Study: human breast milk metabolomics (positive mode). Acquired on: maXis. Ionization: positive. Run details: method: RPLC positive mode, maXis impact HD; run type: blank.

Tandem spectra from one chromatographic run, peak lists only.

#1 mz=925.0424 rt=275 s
110.0706(1600)
114.0916(1946)
120.0787(2554)
129.1028(10000)
142.0862(1100)
157.0975(1346)
159.0903(2015)
171.1112(1346)
173.1274(1577)
187.0747(1038)
187.1428(1523)
201.0886(1154)
212.1560(1023)
240.1339(1077)
257.1130(2416)
260.1385(1108)
300.1541(1293)
327.1404(1354)
328.1478(1738)
334.1430(1169)
922.0079(3201)
923.0093(1054)

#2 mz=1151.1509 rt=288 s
86.0958(1151)
126.0555(2026)
129.1032(3435)
136.0791(2009)
138.0548(10000)
139.0618(1265)
144.0661(2220)
168.0664(3647)
186.0795(1735)
187.0781(1848)
191.1801(1361)
204.0873(5947)
205.0938(2788)
243.1908(1345)
274.0991(1281)
366.1383(6401)
422.7131(1361)
425.2402(1183)
429.2293(1232)
457.7026(1265)
512.2003(2009)
1018.7209(1167)

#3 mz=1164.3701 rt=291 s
96.0440(1493)
120.0800(2549)
126.0553(899)
132.0835(832)
136.0741(1805)
138.0544(8687)
144.0632(1508)
168.0659(3855)
181.0172(758)
186.0772(2429)
204.0856(10000)
205.0902(1969)
245.1257(854)
284.1245(839)
294.1818(787)
361.1976(1218)
366.1404(2006)
367.1405(1382)
512.1827(1152)
540.3489(787)
634.9993(795)
976.4585(780)

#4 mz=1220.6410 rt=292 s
120.0802(1292)
126.0537(1268)
136.0750(2081)
137.0760(1304)
138.0552(5371)
144.0640(2166)
159.0946(1196)
168.0643(3074)
169.0673(1220)
186.0760(4617)
187.0787(1088)
195.0753(1160)
204.0871(10000)
204.1234(1627)
205.0888(2380)
212.1050(1567)
274.0947(1531)
366.1406(4031)
367.1440(1160)
657.2214(1220)
683.2957(1591)
1068.4664(1136)

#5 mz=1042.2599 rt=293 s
82.0353(2416)
86.0966(2512)
96.0439(2004)
110.0774(1908)
120.0825(4685)
126.0546(2898)
129.1024(2343)
136.0762(5557)
138.0551(9395)
144.0697(2585)
159.0940(3213)
167.1200(2150)
168.0682(4443)
186.0743(3455)
187.0814(3333)
204.0867(10000)
211.1380(2150)
274.0938(6450)
366.1336(3962)
367.1463(3262)
512.2079(5049)
612.2712(2319)

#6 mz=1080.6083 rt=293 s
103.0500(1593)
120.0803(2201)
126.0552(3464)
136.0768(3054)
138.0541(10000)
144.0690(2413)
159.0938(4844)
168.0643(7256)
171.0759(2413)
186.0760(3628)
204.0872(5239)
205.0910(1790)
274.0940(3235)
292.1078(1675)
298.1748(1428)
345.1648(1412)
354.1752(1494)
366.1401(5088)
367.1437(1675)
427.2373(1543)
512.1942(2957)
878.3257(1708)

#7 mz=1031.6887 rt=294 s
86.0997(3096)
126.0540(2133)
130.0690(3579)
136.0776(3806)
138.0570(9473)
144.0656(2385)
159.0880(2637)
168.0680(4221)
186.0754(2500)
187.0742(2568)
199.1042(2156)
204.0862(10000)
226.1163(3164)
227.1256(2064)
274.0896(2018)
366.1360(1766)
367.1441(1835)
410.3240(1675)
465.2828(2018)
484.7825(1858)
550.8638(1790)
598.2981(1675)

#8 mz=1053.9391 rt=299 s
120.0797(4414)
129.1044(3716)
136.0774(9302)
138.0559(6157)
169.1326(4189)
183.1495(6260)
200.1363(3965)
204.0862(4788)
208.1130(3267)
211.1458(6958)
226.1193(10000)
268.1663(3516)
280.1633(3442)
282.1818(3342)
323.1684(3716)
366.1383(6108)
453.2464(4963)
473.2387(4065)
480.3134(3342)
521.3351(3416)
677.4023(3965)
831.4847(3965)

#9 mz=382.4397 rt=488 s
123.0042(539)
124.9919(562)
128.0507(629)
129.9812(798)
131.0008(652)
140.0008(551)
149.9831(787)
176.9857(573)
184.0766(584)
184.8872(595)
186.2134(573)
197.0014(595)
203.0713(539)
214.2524(2607)
215.2528(1034)
231.0309(674)
245.1853(764)
294.1214(742)
362.9041(640)
367.3326(584)
380.3387(618)
382.4414(10000)

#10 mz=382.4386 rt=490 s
111.0809(887)
113.0590(1198)
125.0013(887)
128.0934(754)
133.1000(858)
137.0994(843)
140.9914(977)
158.9955(1021)
184.1009(1080)
193.0208(917)
196.9763(784)
203.0231(828)
209.9671(947)
212.2344(784)
214.2533(3167)
220.9460(917)
242.2795(784)
289.1753(828)
314.8048(902)
326.1241(843)
329.2511(961)
382.4416(10000)

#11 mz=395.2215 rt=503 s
98.9629(2400)
116.9729(3184)
116.9930(1808)
132.9936(1729)
134.9959(1984)
143.0002(3025)
145.0136(3855)
148.9622(2048)
157.0135(2800)
157.0344(2144)
170.9951(3120)
173.0116(4912)
174.9913(10000)
178.9841(2159)
181.0547(2864)
185.0145(2080)
187.0063(3232)
189.0082(6001)
191.0033(2751)
199.0024(2448)
201.0200(1936)
367.1974(2321)

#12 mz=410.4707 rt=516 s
101.0722(1127)
115.9649(964)
125.0025(1160)
126.9803(997)
131.0055(1144)
135.0429(1078)
156.9844(1013)
164.1171(1209)
170.9962(1062)
184.0694(1372)
184.9815(964)
185.0762(1209)
185.1086(1274)
189.0024(1650)
203.0251(1193)
214.2528(1830)
234.8997(964)
271.3179(1013)
295.2650(1471)
368.2256(1095)
369.7988(980)
410.4711(10000)

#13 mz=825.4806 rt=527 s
104.1051(1654)
146.9870(892)
151.0148(722)
184.0766(2834)
191.1531(722)
203.9023(709)
266.9901(814)
279.1234(748)
279.2463(853)
305.9812(10000)
306.9811(3623)
323.9884(722)
380.7812(866)
485.1728(787)
518.3095(787)
540.4796(1273)
586.7586(748)
591.8738(735)
707.5458(1011)
718.6203(892)
771.2946(722)
825.4844(1929)

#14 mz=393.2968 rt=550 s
121.0300(667)
122.0316(434)
136.0494(421)
149.0236(10000)
150.0260(1766)
151.0282(836)
158.9604(754)
163.9997(409)
183.0333(509)
184.0724(692)
215.1138(528)
257.1017(415)
274.1505(471)
390.2610(446)
391.2084(415)
393.2927(1527)

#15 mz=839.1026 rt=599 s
87.0439(10000)
107.9709(1384)
115.0766(1808)
116.8721(1562)
117.0914(2722)
145.0878(2544)
165.0913(3191)
175.1331(3438)
180.0615(1451)
200.1229(4241)
201.0652(1473)
203.1290(3394)
219.8160(1406)
221.1383(1495)
233.1745(2299)
261.1709(1741)
285.2039(1495)
291.2238(1920)
359.2044(2678)
407.2863(1608)
416.1312(1384)
436.3129(2566)

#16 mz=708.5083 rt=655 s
383.1403(432)
439.2047(1046)
440.2066(472)
495.2667(7168)
496.2664(2107)
497.2698(723)
551.3273(10000)
552.3325(2905)
553.3286(781)
607.3895(9160)
608.3916(4763)
609.3984(567)
663.4545(6191)
664.4582(2598)
665.4573(574)
708.5107(403)

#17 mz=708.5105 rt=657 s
439.2021(1743)
495.2642(7324)
496.2662(3384)
497.2702(540)
551.3267(10000)
552.3283(3101)
553.3310(958)
607.3897(8545)
608.3907(3279)
609.3948(1065)
663.4517(6963)
664.4548(2422)
665.4610(980)

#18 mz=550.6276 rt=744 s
85.0992(992)
123.0441(1130)
148.9772(703)
158.9633(1680)
166.1198(901)
205.0822(931)
209.1158(809)
227.0902(870)
237.1230(733)
255.1109(855)
266.0593(1023)
281.1099(794)
299.1995(1038)
311.1587(947)
345.1870(886)
345.2215(1023)
345.9420(748)
347.0595(840)
439.1165(733)
466.2106(931)
483.2749(840)
550.6268(10000)

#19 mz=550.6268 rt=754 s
89.0556(988)
130.1582(1077)
157.0791(1041)
180.0910(1293)
185.0788(934)
225.0457(1311)
253.1650(1024)
259.1781(1257)
263.9619(826)
279.1567(898)
282.2775(862)
298.3531(969)
321.2322(916)
325.2062(844)
329.1686(952)
333.1224(1239)
334.1935(862)
386.0551(862)
448.7449(1131)
481.1793(916)
536.2525(934)
550.6265(10000)

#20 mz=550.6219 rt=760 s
193.1470(1364)
206.1213(868)
219.9062(1136)
267.1252(868)
298.3477(1281)
299.1873(1053)
305.1683(868)
318.1913(930)
349.2679(1074)
355.9719(971)
361.2344(1364)
379.1555(1074)
385.2647(1074)
416.1817(1095)
435.2897(1033)
437.2245(971)
445.3757(909)
457.9946(1322)
467.2167(1013)
488.9738(868)
548.6151(1281)
550.6229(10000)

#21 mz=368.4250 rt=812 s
91.0516(1367)
107.0868(1035)
128.1433(879)
142.1593(1016)
147.1198(898)
148.9871(1172)
179.0756(1523)
202.0110(918)
211.1445(1270)
221.1890(1113)
253.2002(1016)
299.1172(938)
299.1585(957)
301.1422(1152)
320.1647(1074)
323.1642(1113)
324.3418(1094)
325.2175(918)
350.1924(898)
352.2339(918)
365.0934(996)
368.4225(10000)

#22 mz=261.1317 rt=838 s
91.0572(743)
96.9151(822)
109.0291(769)
123.1147(809)
132.8230(703)
143.0874(836)
149.0574(716)
152.0575(875)
158.0848(716)
161.0932(1141)
164.1124(796)
165.0951(942)
177.0496(769)
178.1278(743)
183.0940(1260)
206.1198(915)
216.1185(1048)
219.1244(822)
220.1665(836)
226.8926(729)
259.1137(796)
261.1312(10000)

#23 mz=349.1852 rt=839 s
110.9595(794)
149.0962(1031)
181.9499(919)
182.0198(1058)
182.0840(864)
184.9763(654)
211.1040(724)
213.2438(905)
233.0845(794)
249.1078(822)
266.1824(752)
267.0522(1017)
279.1006(1309)
281.1234(766)
288.1256(947)
301.2386(696)
304.2720(738)
317.3148(905)
321.2966(1072)
347.1678(1379)
347.2069(1198)
349.1853(10000)
